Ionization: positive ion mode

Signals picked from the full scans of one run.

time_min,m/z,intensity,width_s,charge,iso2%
0.60,480.410,9.1e3,7,-,-
0.60,468.229,8.0e3,9,-,-
0.62,466.221,6.3e4,9,-,-
0.62,463.130,3.2e4,9,-,-
0.62,466.919,2.4e4,9,-,-
0.62,459.200,2.4e4,9,1,-
0.62,463.268,2.3e4,9,-,-
0.62,490.962,2.3e4,9,-,-
0.62,474.269,2.3e4,9,-,-
0.62,466.639,2.2e4,9,-,-
0.62,454.499,2.1e4,9,-,-
0.62,472.240,2.0e4,9,-,-
0.62,454.320,1.9e4,9,-,-
0.62,489.266,1.7e4,9,-,-
0.62,454.463,1.5e4,9,-,-
0.62,477.895,1.3e4,9,3,-
0.62,472.332,1.2e4,9,-,-
0.62,458.964,1.2e4,9,-,-
0.62,457.138,1.2e4,9,-,-
0.62,484.385,1.2e4,9,-,-
0.62,498.612,1.0e4,9,-,-
0.62,476.194,9.2e3,6,-,-
0.62,478.534,8.9e3,9,-,-
0.62,491.262,8.2e3,9,-,-
0.62,497.427,7.4e3,4,-,-
0.63,487.359,9.1e4,9,1,-
0.63,493.248,5.0e4,9,-,-
0.63,464.924,3.3e4,9,-,-
0.63,469.350,2.5e4,9,1,-
0.63,466.269,2.4e4,9,-,-
0.63,493.349,1.8e4,9,-,-
0.63,483.344,1.8e4,9,1,-
0.63,466.499,1.7e4,9,1,-
0.63,455.386,1.5e4,9,-,-
0.63,477.282,1.2e4,9,-,-
0.63,477.427,1.2e4,9,-,-
0.63,482.242,1.2e4,9,-,-
0.63,454.301,1.2e4,9,2,-
0.63,472.273,1.2e4,9,-,-
0.63,486.999,1.0e4,9,-,-
